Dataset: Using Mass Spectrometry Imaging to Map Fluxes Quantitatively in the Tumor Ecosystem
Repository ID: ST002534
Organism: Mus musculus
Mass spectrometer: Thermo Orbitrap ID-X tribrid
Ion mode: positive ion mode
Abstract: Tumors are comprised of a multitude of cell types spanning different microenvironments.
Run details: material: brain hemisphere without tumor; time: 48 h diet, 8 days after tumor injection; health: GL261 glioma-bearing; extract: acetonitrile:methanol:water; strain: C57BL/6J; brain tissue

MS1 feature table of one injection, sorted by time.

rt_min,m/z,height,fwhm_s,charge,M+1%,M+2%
12.63,294.154,2.8e3,39,-,-,-
12.63,172.097,2.8e3,47,-,-,-
12.63,217.107,1.9e3,29,-,-,-
12.63,269.107,1.9e3,23,-,-,-
12.63,214.144,1.9e3,57,-,-,-
12.66,241.155,5.7e3,57,-,-,-
12.66,86.096,5.5e3,12,-,-,-
12.66,116.071,5.1e3,12,-,-,-
12.66,172.116,4.3e3,45,-,-,-
12.66,193.133,4.0e3,23,-,-,-
12.66,100.024,3.8e3,33,-,-,-
12.66,111.055,3.6e3,18,-,-,-
12.66,195.088,3.5e3,41,-,-,-
12.66,414.862,2.9e3,43,-,-,-
12.66,108.081,2.8e3,20,-,-,-
12.66,204.088,2.5e3,14,-,-,-
12.66,138.055,2.4e3,57,-,-,-
12.66,258.145,2.3e3,25,-,-,-
12.69,130.086,3.4e3,25,-,-,-
12.69,277.128,3.0e3,33,-,-,-
12.69,375.921,2.4e3,20,-,-,-
12.69,226.107,2.4e3,12,-,-,-
12.69,215.094,2.3e3,21,-,-,-
12.72,239.139,4.2e4,59,-,-,-
12.72,398.875,1.2e4,39,-,-,-
12.72,141.051,8.4e3,14,-,-,-
12.72,100.076,6.4e3,10,-,-,-
12.72,157.029,6.4e3,37,-,-,-
12.72,195.123,4.7e3,125,-,-,-
12.72,279.960,4.2e3,182,-,-,-
12.72,155.070,3.7e3,16,-,-,-
12.72,656.775,3.5e3,68,-,-,-
12.72,118.086,3.4e3,18,-,-,-
12.72,228.196,3.3e3,39,-,-,-
12.72,69.033,3.2e3,29,-,-,-
12.72,93.045,3.1e3,14,-,-,-
12.72,365.207,2.8e3,31,-,-,-
12.72,383.218,2.6e3,49,-,-,-
12.72,161.050,2.4e3,31,-,-,-
12.72,257.973,2.3e3,49,-,-,-
12.72,434.871,1.7e3,10,-,-,-
12.76,277.977,4.2e4,80,-,-,-
12.76,87.044,1.7e4,55,-,-,-
12.76,376.893,1.5e4,96,-,-,-
12.76,235.966,1.4e4,80,-,-,-
12.76,552.857,6.9e3,86,-,-,-
12.76,123.040,6.3e3,16,-,-,-
12.76,393.920,6.1e3,102,-,-,-
12.76,84.044,5.8e3,21,-,-,-
12.76,100.024,5.2e3,8,-,-,-
12.76,97.991,4.9e3,29,-,-,-
12.76,123.100,4.7e3,31,-,-,-
12.76,199.180,4.7e3,151,-,-,-
12.76,194.117,4.7e3,33,-,-,-
12.76,203.139,4.4e3,63,-,-,-
12.76,90.055,3.2e3,20,-,-,-
12.76,124.075,2.8e3,16,-,-,-
12.76,120.065,2.4e3,57,-,-,-
12.76,476.852,2.4e3,41,-,-,-
12.76,308.091,2.3e3,16,-,-,-
12.76,137.096,1.7e3,8,-,-,-
12.79,173.478,1.4e4,57,-,-,-
12.79,103.956,7.3e3,10,-,-,-
12.79,86.060,5.7e3,20,-,-,-
12.79,164.067,5.1e3,35,-,-,-
12.79,128.071,4.9e3,74,-,-,-
12.79,103.075,4.8e3,12,-,-,-
12.79,142.086,2.7e3,80,-,-,-
12.79,259.118,2.5e3,27,-,-,-
12.79,400.244,2.3e3,53,-,-,-
12.79,276.989,2.0e3,31,-,-,-
12.79,588.838,1.8e3,16,-,-,-
12.79,290.269,1.8e3,16,-,-,-
12.82,355.954,3.6e3,31,-,-,-
12.82,329.182,2.6e3,35,-,-,-
12.82,313.176,2.3e3,41,-,-,-
12.82,146.081,2.3e3,18,-,-,-
12.82,198.124,2.0e3,12,-,-,-
12.85,98.984,3.0e4,72,-,-,-
12.85,236.950,1.0e4,80,-,-,-
12.85,89.060,6.6e3,23,-,-,-
12.85,202.924,6.3e3,27,-,-,-
12.85,374.909,5.4e3,35,-,-,-
12.85,182.077,3.1e3,27,-,-,-
12.85,296.917,2.5e3,74,-,-,-
12.85,202.177,2.3e3,23,-,-,-
12.85,516.832,2.3e3,20,-,-,-
12.85,276.925,2.2e3,10,-,-,-
12.85,284.197,2.2e3,22,-,-,-
12.85,155.034,1.9e3,22,-,-,-
12.85,139.095,1.7e3,43,-,-,-
12.89,438.855,2.0e4,25,-,-,-
12.89,158.154,7.4e3,25,-,-,-
12.89,114.091,7.2e3,10,-,-,-
12.89,105.055,6.3e3,25,-,-,-
12.89,72.081,6.2e3,16,-,-,-
12.89,103.075,5.8e3,22,-,-,-
12.89,123.080,5.2e3,27,-,-,-
12.89,99.055,5.1e3,12,-,-,-
12.89,574.839,4.8e3,55,-,-,-
12.89,102.055,4.3e3,27,-,-,-
12.89,91.054,4.1e3,22,-,-,-
12.89,111.092,4.0e3,77,-,-,-
12.89,118.086,3.8e3,22,-,-,-
12.89,277.972,3.7e3,41,-,-,-
12.89,96.044,3.6e3,64,-,-,-
12.89,100.024,3.6e3,14,-,-,-
12.89,93.045,3.0e3,8,-,-,-
12.89,277.180,2.9e3,16,-,-,-
12.89,196.080,2.6e3,47,-,-,-
12.89,213.092,2.6e3,51,-,-,-
12.92,74.096,6.0e4,27,-,-,-
12.92,276.930,2.3e4,223,-,-,-
12.92,596.809,1.4e4,180,-,-,-
12.92,130.159,1.3e4,14,-,-,-
12.92,748.827,9.2e3,78,-,-,-
12.92,80.049,7.9e3,22,-,-,-
12.92,770.809,6.5e3,12,-,-,-
12.92,83.060,5.7e3,16,-,-,-
12.92,418.869,5.0e3,23,-,-,-
12.92,412.873,4.9e3,57,-,-,-
12.92,86.096,4.8e3,29,-,-,-
12.92,113.071,4.8e3,8,-,-,-
12.92,618.790,4.6e3,27,-,-,-
12.92,125.071,4.1e3,20,-,-,-
12.92,236.909,3.8e3,31,-,-,-
12.92,193.133,3.8e3,22,-,-,-
12.92,130.050,3.7e3,31,-,-,-
12.92,596.821,3.2e3,21,-,-,-
12.92,114.055,3.1e3,108,-,-,-
12.92,116.143,2.9e3,8,-,-,-
12.92,112.076,2.9e3,268,-,-,-
12.92,111.080,2.8e3,57,-,-,-
12.92,244.191,2.8e3,70,-,-,-
12.92,636.801,2.6e3,12,-,-,-
12.92,236.149,2.4e3,16,-,-,-
12.92,158.081,2.3e3,82,-,-,-
12.92,193.143,2.0e3,27,-,-,-
12.92,257.149,1.8e3,43,-,-,-
12.95,396.899,6.3e4,27,-,-,-
12.95,572.863,2.2e4,113,-,-,-
12.95,259.966,1.5e4,84,-,-,-
12.95,280.902,1.0e4,22,-,-,-
12.95,298.912,9.5e3,18,-,-,-
12.95,460.837,6.7e3,16,-,-,-
12.95,420.857,6.5e3,23,-,-,-
12.95,139.123,5.0e3,10,-,-,-
12.95,188.070,5.0e3,47,-,-,-
12.95,792.791,3.7e3,12,-,-,-
12.95,794.754,3.5e3,43,-,-,-
12.95,138.066,3.2e3,33,-,-,-
12.95,110.060,3.2e3,16,-,-,-
12.95,156.102,2.5e3,64,-,-,-
12.95,134.081,2.1e3,14,-,-,-
12.98,418.881,4.4e4,14,-,-,-
12.98,594.845,1.9e4,12,-,-,-
12.98,616.827,1.6e4,12,-,-,-
12.98,500.830,7.4e3,12,-,-,-
12.98,320.894,6.9e3,12,-,-,-
12.98,95.060,5.5e3,22,-,-,-
12.98,173.081,5.1e3,16,-,-,-
12.98,155.070,4.7e3,20,-,-,-
12.98,173.479,4.1e3,16,-,-,-
12.98,478.848,3.7e3,14,-,-,-
12.98,658.783,3.2e3,14,-,-,-
12.98,518.840,3.1e3,10,-,-,-
12.98,161.096,2.1e3,39,-,-,-
12.98,250.051,1.8e3,20,-,-,-
13.02,440.863,3.4e4,12,-,-,-
13.02,638.809,9.7e3,10,-,-,-
13.02,540.823,6.1e3,12,-,-,-
13.02,324.866,5.5e3,10,-,-,-
13.02,302.884,5.4e3,14,-,-,-
13.02,163.133,4.6e3,29,-,-,-
13.02,562.804,4.0e3,6,-,-,-
13.02,171.149,4.0e3,31,-,-,-
13.02,702.747,3.7e3,10,-,-,-
13.02,680.765,3.4e3,10,-,-,-
13.02,280.873,3.4e3,12,-,-,-
13.05,128.952,4.8e4,8,-,-,-
13.05,462.845,3.5e4,10,-,-,-
13.05,484.827,1.9e4,10,-,-,-
13.05,121.086,1.0e4,16,-,-,-
13.05,660.791,7.6e3,10,-,-,-
13.05,568.809,7.5e3,10,-,-,-
13.05,682.773,7.0e3,10,-,-,-
13.05,342.876,5.9e3,12,-,-,-
13.05,116.071,5.6e3,27,-,-,-
13.05,382.869,4.7e3,10,-,-,-
13.05,546.828,4.6e3,10,-,-,-
13.05,652.792,3.5e3,12,-,-,-
13.05,344.871,3.2e3,12,-,-,-
13.05,322.889,3.0e3,27,-,-,-
13.05,260.915,2.6e3,31,-,-,-
13.05,149.060,1.7e3,21,-,-,-
13.08,79.042,2.7e4,57,-,-,-
13.08,220.932,2.7e4,12,-,-,-
13.08,103.956,7.2e3,20,-,-,-
13.08,286.875,7.1e3,12,-,-,-
13.08,100.076,6.3e3,31,-,-,-
13.08,234.073,5.7e3,8,-,-,-
13.08,348.881,5.6e3,23,-,-,-
13.08,590.792,5.1e3,10,-,-,-
13.08,193.095,4.5e3,12,-,-,-
13.08,199.180,3.9e3,47,-,-,-
13.08,506.809,3.3e3,8,-,-,-
13.08,168.069,2.9e3,22,-,-,-
13.08,204.089,2.7e3,25,-,-,-
13.08,175.119,2.6e3,23,-,-,-
13.08,297.970,2.6e3,55,-,-,-
13.12,146.980,7.5e4,12,-,-,-
13.12,121.966,4.9e4,192,-,-,-
13.12,326.874,4.2e4,25,-,-,-
13.12,198.950,3.4e4,76,1,8,11
13.12,392.845,2.2e4,25,-,-,-
13.12,242.913,1.9e4,12,-,-,-
13.12,370.863,1.9e4,25,-,-,-
13.12,538.828,1.7e4,21,-,-,-
13.12,138.091,1.6e4,25,-,-,-
13.12,454.846,1.4e4,23,-,-,-
13.12,476.828,1.3e4,23,-,-,-
13.12,146.978,1.2e4,16,-,-,-
13.12,644.793,1.0e4,19,-,-,-
13.12,622.811,9.8e3,21,-,-,-
13.12,706.793,9.5e3,14,-,-,-
13.12,261.121,9.0e3,18,-,-,-
13.12,560.810,8.1e3,23,-,-,-
13.12,88.076,7.0e3,12,-,-,-
13.12,516.846,6.8e3,25,-,-,-
13.12,145.986,6.4e3,37,-,-,-
13.12,728.775,6.0e3,8,-,-,-
13.12,666.775,5.6e3,19,-,-,-
13.12,736.774,4.2e3,8,-,-,-
13.12,213.070,4.1e3,21,-,-,-
13.12,410.856,4.1e3,19,-,-,-
13.12,768.794,3.3e3,15,-,-,-
13.12,113.071,3.2e3,14,-,-,-
13.12,93.045,3.0e3,33,-,-,-
13.12,129.102,2.9e3,120,-,-,-
13.12,578.846,2.9e3,17,-,-,-
13.12,758.756,2.7e3,8,-,-,-
13.12,216.066,1.8e3,14,-,-,-
13.15,213.073,4.2e4,17,1,9,-
13.15,234.914,3.2e4,8,-,-,-
13.15,274.905,2.8e4,17,-,-,-
13.15,168.944,2.0e4,8,-,-,-
13.15,234.911,7.2e3,19,-,-,-
13.15,684.811,6.2e3,21,-,-,-
13.15,790.775,5.8e3,19,-,-,-
13.15,89.060,5.8e3,12,-,-,-
13.15,277.089,4.7e3,20,-,-,-
13.15,299.110,4.1e3,12,-,-,-
13.15,281.948,4.0e3,29,-,-,-
13.15,113.107,4.0e3,17,-,-,-
13.15,534.828,2.9e3,14,-,-,-
13.18,130.957,1.1e4,10,-,-,-
13.18,220.931,6.5e3,74,-,-,-
13.18,435.855,4.6e3,15,-,-,-
13.18,618.811,3.5e3,15,-,-,-
13.21,173.477,1.5e4,10,-,-,-
13.21,264.895,1.3e4,25,-,-,-
13.21,129.955,5.8e3,15,-,-,-
13.21,128.947,5.4e3,12,-,-,-
13.21,130.966,4.5e3,16,-,-,-
13.21,99.066,4.4e3,15,-,-,-
13.21,702.792,3.9e3,12,-,-,-
13.21,143.068,3.9e3,14,-,-,-
13.21,282.909,3.7e3,27,-,-,-
13.21,658.775,3.6e3,19,-,-,-
13.21,884.795,3.5e3,14,-,-,-
13.21,477.846,3.4e3,10,-,-,-
13.21,640.789,3.1e3,23,-,-,-
13.21,691.801,3.0e3,12,-,-,-
13.21,539.847,2.7e3,12,-,-,-
13.21,852.776,2.1e3,19,-,-,-
13.21,607.819,2.0e3,17,-,-,-
13.24,274.906,6.1e4,14,-,-,-
13.24,202.925,3.0e4,29,-,-,-
13.24,676.812,1.7e4,17,-,-,-
13.24,698.794,1.3e4,17,-,-,-
13.24,632.848,1.1e4,14,-,-,-
13.24,358.893,9.6e3,17,-,-,-
13.24,131.118,7.6e3,12,-,-,-
13.24,80.049,7.1e3,21,-,-,-
13.24,304.892,5.8e3,21,-,-,-
13.24,561.829,5.8e3,10,-,-,-
13.24,128.948,5.8e3,19,-,-,-
13.24,242.911,5.4e3,17,-,-,-
13.24,687.803,5.2e3,8,-,-,-
13.24,541.820,5.2e3,12,-,-,-
13.24,592.804,5.1e3,12,-,-,-
13.24,548.865,5.1e3,17,-,-,-
13.24,800.812,4.6e3,15,-,-,-
13.24,264.893,4.3e3,25,-,-,-
13.24,665.821,4.2e3,12,-,-,-
13.24,623.830,4.2e3,14,-,-,-
13.24,314.903,4.2e3,15,-,-,-
13.24,146.165,4.0e3,15,-,-,-
13.24,186.944,3.9e3,21,-,-,-
13.24,324.878,3.7e3,23,-,-,-
13.24,104.008,2.9e3,10,-,-,-
13.24,750.756,2.7e3,17,-,-,-
13.24,612.838,2.6e3,14,-,-,-
13.24,576.820,2.6e3,14,-,-,-
13.24,244.921,2.4e3,23,-,-,-
13.24,138.055,2.3e3,39,-,-,-
13.24,128.966,2.1e3,8,-,-,-
13.24,203.955,2.1e3,19,-,-,-
13.24,160.181,1.9e3,19,-,-,-
13.28,424.865,7.3e4,15,1,5,-
13.28,208.939,3.7e4,14,-,-,-
13.28,402.883,3.2e4,17,-,-,-
13.28,318.900,3.1e4,15,-,-,-
13.28,129.957,3.0e4,15,-,-,-
13.28,508.847,2.8e4,15,-,-,-
13.28,592.829,2.7e4,14,-,-,-
13.28,486.839,2.5e4,17,-,-,-
13.28,486.865,2.3e4,15,-,-,-
13.28,242.913,2.2e4,10,-,-,-
13.28,530.829,2.2e4,15,-,-,-
13.28,570.848,2.1e4,15,-,-,-
13.28,130.958,2.1e4,10,-,-,-
13.28,552.811,1.9e4,17,-,-,-
13.28,654.830,1.8e4,15,-,-,-
13.28,614.811,1.8e4,17,-,-,-
13.28,145.134,1.3e4,37,-,-,-
13.28,88.112,1.2e4,99,-,-,-
13.28,280.914,1.0e4,29,-,-,-
13.28,121.086,9.3e3,14,-,-,-
13.28,636.794,8.5e3,15,-,-,-
13.28,738.812,8.1e3,15,-,-,-
13.28,716.830,7.2e3,15,-,-,-
13.28,123.100,6.5e3,12,-,-,-
13.28,184.919,5.4e3,21,-,-,-
13.28,519.838,5.4e3,15,-,-,-
13.28,224.906,5.1e3,27,-,-,-
13.28,760.794,4.8e3,14,-,-,-
13.28,634.820,4.5e3,12,-,-,-
13.28,782.776,4.4e3,12,-,-,-
13.28,581.838,4.4e3,14,-,-,-
13.28,113.071,4.0e3,10,-,-,-
13.28,319.895,3.9e3,17,-,-,-
13.28,147.113,3.9e3,39,-,-,-
13.28,603.819,3.8e3,15,-,-,-
13.28,132.065,3.4e3,59,-,-,-
13.28,466.854,2.8e3,21,-,-,-
13.28,425.860,2.5e3,19,-,-,-
13.28,720.775,2.4e3,12,-,-,-
13.28,128.940,2.4e3,8,-,-,-
13.28,660.802,2.4e3,14,-,-,-
13.28,226.936,2.2e3,23,-,-,-
13.28,68.727,2.2e3,14,-,-,-
13.28,164.930,1.8e3,17,-,-,-
13.28,128.963,1.8e3,10,-,-,-
13.28,122.071,1.7e3,25,-,-,-
13.31,340.876,2.5e4,15,-,-,-
13.31,103.956,8.5e3,12,-,-,-
13.31,72.081,8.2e3,33,-,-,-
13.31,252.928,8.1e3,15,-,-,-
13.31,299.959,7.2e3,35,-,-,-
13.31,302.896,7.1e3,23,-,-,-
13.31,822.794,7.0e3,15,-,-,-
13.31,550.837,5.8e3,15,-,-,-
13.31,464.883,5.8e3,15,-,-,-
13.31,99.055,5.5e3,67,-,-,-
13.31,268.893,5.1e3,17,-,-,-
13.31,84.911,4.9e3,21,-,-,-
13.31,202.921,4.7e3,14,-,-,-
13.31,104.037,4.7e3,31,-,-,-
13.31,446.836,4.4e3,15,-,-,-
13.31,292.908,4.2e3,19,-,-,-
13.31,111.055,4.1e3,12,-,-,-
13.31,718.803,4.0e3,15,-,-,-
13.31,582.792,3.9e3,21,-,-,-
13.31,707.810,3.8e3,15,-,-,-
13.31,162.008,3.7e3,15,-,-,-
13.31,526.883,3.6e3,10,-,-,-
13.31,208.935,3.4e3,14,-,-,-
13.31,649.811,3.4e3,17,-,-,-
13.31,124.076,3.4e3,17,-,-,-
13.31,179.035,3.2e3,31,-,-,-
13.31,600.829,3.0e3,17,-,-,-
13.31,780.804,2.9e3,14,-,-,-
13.31,84.081,2.7e3,195,-,-,-
13.31,359.888,2.4e3,15,-,-,-
13.31,120.056,1.8e3,17,-,-,-
13.31,186.912,1.8e3,17,-,-,-
13.34,144.926,6.4e4,17,-,-,-
13.34,220.932,3.6e4,19,-,-,-
13.34,286.876,8.2e3,19,-,-,-
13.34,432.838,5.8e3,23,-,-,-
13.34,257.948,4.3e3,43,-,-,-
13.34,326.867,3.2e3,21,-,-,-
13.34,162.929,2.1e3,17,-,-,-
13.34,190.067,2.0e3,29,-,-,-
13.37,146.925,8.5e3,6,-,-,-
13.37,88.076,5.5e3,21,-,-,-
13.37,123.100,5.2e3,10,-,-,-
13.37,105.954,5.1e3,47,-,-,-
13.37,175.119,3.9e3,57,-,-,-
